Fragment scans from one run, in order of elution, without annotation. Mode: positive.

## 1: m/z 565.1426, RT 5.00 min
325.0672 28
355.0811 15
379.0780 41
391.0832 15
397.0925 38
409.0905 86
410.0944 25
415.1010 18
427.1041 100
428.1052 22
433.0924 17
439.1024 23
445.1156 46
451.1030 16
457.1114 39
458.1110 14
469.1134 31
470.1129 16
475.1127 17
481.1129 46
493.1114 28
499.1234 48
511.1206 75
512.1276 24
529.1350 91
530.1341 29
547.1450 46
548.1500 13

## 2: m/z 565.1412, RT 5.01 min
325.0763 15
355.0817 10
379.0831 38
391.0836 21
397.0901 22
409.0910 71
410.0967 14
415.1006 9
427.0987 100
428.1051 25
433.0932 9
439.1007 12
445.1138 29
451.1009 14
457.1073 27
469.1124 35
475.1154 17
481.1159 30
482.1111 10
493.1116 19
499.1223 41
511.1239 62
512.1312 18
529.1329 73
530.1365 19
547.1466 37
548.1454 16
565.1474 18

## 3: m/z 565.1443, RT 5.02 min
325.0680 10
337.0628 10
355.0815 17
379.0854 30
391.0802 26
397.0870 23
409.0919 72
410.0959 19
415.1006 14
421.0830 11
427.1004 100
428.1056 30
439.1010 14
445.1127 34
451.0979 12
457.1083 29
469.1176 25
475.1114 14
481.1111 27
482.1145 11
493.1116 24
499.1212 38
511.1218 72
512.1249 20
529.1342 63
530.1293 21
547.1418 43
548.1509 12

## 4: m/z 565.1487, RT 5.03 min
325.0688 19
337.0654 16
355.0824 15
379.0805 43
391.0831 22
397.0919 28
409.0886 87
410.0933 22
421.0895 18
427.1047 100
428.1046 32
445.1122 39
451.1056 15
457.1117 40
469.1117 40
470.1154 14
475.1138 27
481.1125 36
493.1139 26
499.1248 43
500.1244 19
511.1221 73
512.1310 21
529.1303 79
530.1376 31
547.1467 44
548.1356 16
565.1534 17

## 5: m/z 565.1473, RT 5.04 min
207.0694 12
325.0679 17
355.0821 12
379.0818 35
391.0809 19
397.0934 17
409.0921 83
410.0927 20
427.1026 100
428.1060 27
439.0976 13
445.1115 30
446.1143 14
451.1025 12
457.1115 30
469.1100 32
475.1137 25
481.1114 32
493.1105 28
499.1122 39
500.1241 13
511.1209 76
512.1335 21
529.1307 72
530.1311 21
547.1433 35
548.1470 17
565.1512 13

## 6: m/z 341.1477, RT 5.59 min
67.0546 11
68.0556 3
77.0421 3
79.0531 2
81.0696 17
83.0485 16
93.0354 6
93.0703 9
95.0480 15
95.0847 8
96.0482 2
107.0461 2
107.0866 6
111.0450 100
112.0488 9
121.0285 5
121.1012 36
122.1032 2
123.1148 3
125.0606 18
139.0393 82
139.1133 9
140.0431 4
149.0951 40
150.0962 5
157.0503 8
167.1064 40
168.1124 4

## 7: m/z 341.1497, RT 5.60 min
67.0549 15
79.0531 7
81.0702 6
82.0749 3
83.0484 22
87.0460 3
93.0320 10
93.0693 10
95.0490 10
95.0868 11
97.0633 2
105.0678 2
107.0808 5
111.0443 100
111.1229 4
112.0476 8
121.0299 6
121.1015 43
123.1170 4
125.0590 21
139.0381 90
139.1101 7
140.0405 4
149.0964 31
150.0967 4
157.0497 10
167.1068 43
168.1109 7

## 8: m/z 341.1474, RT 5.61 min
65.0364 4
67.0543 15
79.0555 9
81.0690 12
83.0483 18
87.0443 5
93.0335 10
93.0708 13
95.0484 16
95.0830 14
97.0656 2
105.0664 3
107.0877 3
111.0450 100
112.0493 10
121.0256 7
121.1022 35
122.1010 4
123.1195 5
125.0598 16
139.0389 87
139.1079 14
140.0424 7
149.0954 41
150.1014 5
157.0474 13
167.1065 46
168.1096 6

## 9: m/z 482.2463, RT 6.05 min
93.0774 6
107.0825 10
115.0381 17
133.0507 33
135.1155 8
136.1220 6
149.0922 7
153.1260 100
154.1333 16
167.1122 6
389.1596 6

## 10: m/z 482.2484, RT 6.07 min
81.0682 5
87.0441 6
95.0839 4
97.0262 6
103.0456 4
115.0384 18
133.0484 37
135.1215 8
149.0967 5
153.1267 100
154.1316 6
157.0522 6
171.1302 8
295.0954 5

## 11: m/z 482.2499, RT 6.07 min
71.0572 5
73.0642 5
87.0419 8
87.0645 6
93.0348 5
93.0692 7
97.0303 7
115.0390 19
133.0515 30
135.1121 11
145.0466 12
149.0966 8
153.1288 100
154.1313 14
157.0961 5
181.1223 5

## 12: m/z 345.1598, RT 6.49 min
131.0527 9
137.0600 73
138.0585 7
151.0766 11
163.0733 37
164.0816 8
164.1071 7
171.0790 9
175.0719 10
177.0500 6
177.0891 100
178.0974 15
195.0992 13
203.1120 6
221.1136 7
261.1150 6
299.1341 10

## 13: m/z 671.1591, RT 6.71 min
137.0565 4
207.0682 22
208.0736 6
249.1104 4
303.0493 100
304.0580 15
671.1501 5

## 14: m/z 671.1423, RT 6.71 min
137.0605 4
149.0993 3
207.0646 25
208.0654 4
303.0486 100
304.0525 15
309.0988 4
329.1625 4
351.1143 3
369.1107 7
671.1464 5

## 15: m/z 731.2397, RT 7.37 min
149.0929 12
325.0852 8
337.0747 11
355.0807 7
391.0814 7
409.0889 20
427.1019 100
428.1089 21
445.1158 22
446.1084 13
493.1116 9
575.1841 7
623.2096 7
630.2385 7
641.1699 13
642.2197 8
647.2000 9
659.2599 27
660.2263 10
677.2184 43
678.2336 9
695.2360 51
695.3297 8
696.2552 12
697.2259 6
713.2464 44
713.4100 7
714.2466 13

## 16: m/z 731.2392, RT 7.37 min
149.1000 12
379.0847 10
385.1195 7
409.0953 14
427.1000 100
428.1108 32
429.0965 5
445.1100 17
575.1909 7
606.2054 5
623.2056 12
625.2822 5
630.1984 9
641.2256 12
642.1809 5
659.1854 14
660.1973 9
660.2519 11
660.3444 5
677.2212 30
678.2403 11
679.2277 5
695.2343 44
696.2440 14
697.2215 5
713.2430 32
714.2448 18
715.2338 7

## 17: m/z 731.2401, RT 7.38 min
149.0967 21
207.0659 6
355.0841 10
379.1172 8
409.0896 18
427.1032 100
428.1028 26
445.1043 21
446.1605 7
511.1393 9
575.2219 10
606.2722 5
624.1921 10
629.1845 8
641.2001 8
647.2169 10
659.2138 33
660.2090 9
677.2200 35
677.3246 16
678.2438 9
695.2390 33
696.2382 14
697.2109 8
713.2416 48
714.2513 18
715.2438 7
731.2494 64

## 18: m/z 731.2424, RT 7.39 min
149.0957 11
207.0665 7
355.0887 5
356.0792 5
409.0913 18
427.1008 100
428.1096 22
429.1087 6
445.1097 19
446.1214 8
575.2277 7
605.2029 5
629.2034 6
629.2635 8
641.2207 11
642.2175 7
647.1910 6
659.2057 19
660.2117 6
665.2071 5
677.2305 19
678.2186 10
695.2216 29
696.2524 18
713.2471 30
714.2373 16
714.3402 7
731.2478 65

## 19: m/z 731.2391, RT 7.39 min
149.0955 16
207.0643 6
207.1073 5
355.0818 9
391.1046 6
409.0938 25
427.1029 100
428.1050 25
445.1111 27
446.1117 7
493.1321 7
575.1799 8
605.1935 9
623.1991 7
629.1873 6
629.2334 8
647.2067 7
659.1973 18
660.2275 6
665.2689 5
677.2387 20
678.2134 7
679.2119 5
695.2303 43
696.2365 20
713.2387 43
714.2429 18
715.3042 5

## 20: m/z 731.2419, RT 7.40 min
149.0962 21
207.0678 7
369.1074 6
379.0793 6
385.0891 6
409.0879 27
410.0880 11
427.1039 100
428.1047 26
445.1191 21
446.1096 7
575.1931 7
623.2051 9
629.2019 9
629.2705 6
641.2098 14
642.2367 6
648.2595 8
659.2205 20
660.2164 10
677.2169 27
678.2225 15
695.2321 40
696.2274 16
697.2327 6
713.2406 37
714.2521 15
715.2338 9

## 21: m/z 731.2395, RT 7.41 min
149.0981 10
207.0656 10
379.0765 9
409.0959 16
410.0903 5
427.1016 100
428.0979 18
429.1065 8
445.1186 13
575.1938 7
605.2241 6
623.2157 9
629.1939 8
641.1580 5
641.2172 7
641.2938 7
647.2094 7
659.2102 17
660.2073 10
677.2211 22
678.2191 8
695.2252 31
695.3069 11
696.2324 12
713.2371 34
713.3697 7
714.2502 17
714.3677 6

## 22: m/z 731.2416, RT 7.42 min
149.0968 20
355.0782 8
379.0770 12
391.0724 6
409.0883 25
427.1026 100
428.1047 27
429.1023 5
445.1116 37
446.1103 9
511.1071 6
575.2122 7
605.1939 7
623.2252 6
629.2059 12
641.2367 7
647.2080 9
659.2007 13
660.2085 9
661.2088 7
665.1935 5
677.2190 20
678.2151 9
695.2173 31
696.2457 16
697.2305 6
713.2509 36
714.2388 11

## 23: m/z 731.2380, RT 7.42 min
149.0974 12
207.0733 7
325.0547 5
379.0729 10
409.0847 17
427.1022 100
428.1084 26
445.1162 26
446.1288 12
493.1021 7
511.1204 7
575.2025 9
623.2133 6
623.2805 7
629.2158 7
641.2034 9
642.2219 6
647.1899 10
647.2734 6
648.2007 5
659.2187 18
660.2161 9
677.2089 18
678.2361 7
695.2336 33
696.2538 20
713.2374 45
714.2441 16

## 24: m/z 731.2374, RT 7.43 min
149.0954 18
207.0617 5
355.0830 14
379.0833 6
409.0925 27
427.1012 100
428.1026 22
429.1023 8
445.1181 28
446.1122 10
493.0827 5
511.1291 5
575.1931 8
605.2238 5
623.2010 14
624.2219 5
629.1974 9
641.2139 5
647.2096 5
659.2109 21
659.2831 9
660.2167 11
677.2106 22
678.2360 23
695.2361 32
696.2288 15
713.2382 39
714.2366 28

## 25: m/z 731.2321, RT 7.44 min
149.0972 14
207.0677 8
355.0826 9
409.0886 17
427.0994 100
428.0971 29
445.1106 26
446.1132 7
447.1288 6
494.1174 7
605.2024 8
606.2061 6
623.2096 13
624.2026 7
629.1888 10
629.2535 6
641.2119 11
641.2898 8
647.2118 10
659.2132 25
677.2238 28
678.2151 11
695.2277 36
696.2316 19
697.2344 7
713.2393 58
714.2495 15
715.2383 8

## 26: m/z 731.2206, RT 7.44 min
149.0960 20
355.0754 9
379.0739 7
409.0939 33
427.1028 100
428.1091 34
445.1180 30
446.0949 9
447.8519 7
469.1119 7
511.1262 8
575.2001 8
605.1955 11
623.2048 19
624.2053 9
629.1888 12
641.2185 14
647.1775 7
659.2305 21
660.2177 13
677.2293 40
678.2308 15
695.2256 43
696.2368 25
713.2380 63
714.2524 28
715.2389 8
718.2471 7

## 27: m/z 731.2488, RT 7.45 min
149.0938 23
379.0789 9
409.0862 22
427.1022 92
428.1009 16
445.1181 39
445.1836 9
446.1213 10
493.1316 10
575.1812 12
606.2231 8
623.2148 8
624.2100 11
629.2162 8
630.4639 8
641.2078 14
641.2559 14
647.2018 12
659.2084 24
660.2149 7
677.2196 29
678.2322 10
695.2250 35
696.2225 27
697.2386 11
713.2409 55
714.2529 24
731.2526 100

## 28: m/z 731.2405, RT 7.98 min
149.0963 20
207.0663 9
325.0621 7
355.0779 11
379.0781 6
409.0954 19
410.1002 6
427.1008 100
428.1058 25
445.1095 35
446.1249 9
493.1021 8
575.1996 12
623.2221 10
629.1996 11
641.2177 16
642.2031 6
647.2126 9
648.2046 7
659.2303 26
660.2269 10
677.2202 27
678.2257 13
695.2307 50
696.2401 17
697.2437 7
713.2448 57
714.2418 27

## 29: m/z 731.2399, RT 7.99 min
149.0961 16
337.0935 3
355.0773 9
379.0829 7
409.0911 27
427.1042 100
428.1044 20
445.1093 26
446.1283 5
575.1918 9
605.2025 6
606.2240 3
623.2109 8
624.2189 4
629.1987 10
630.2149 3
641.2163 9
647.2132 8
659.2117 19
660.2233 8
677.2277 23
678.2257 12
695.2323 39
696.2263 16
697.2464 5
713.2414 54
713.3110 20
714.2505 22

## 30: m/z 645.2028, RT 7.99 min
81.0857 3
149.1015 4
301.0700 15
312.1560 3
317.0653 100
318.0661 22
319.0801 3
465.3423 3
627.1998 10
628.2079 7

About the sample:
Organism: Eremophila jucunda
Acquired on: micrOTOF-Q II
Study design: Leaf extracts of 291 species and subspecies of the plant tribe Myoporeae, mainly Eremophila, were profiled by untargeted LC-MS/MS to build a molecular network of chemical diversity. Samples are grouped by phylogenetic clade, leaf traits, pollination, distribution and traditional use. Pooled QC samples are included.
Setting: eremean
Material: leaf extract
Phylogenetic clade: h10
Data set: Plant tribe Myoporeae: 291 species and subspecies
MassIVE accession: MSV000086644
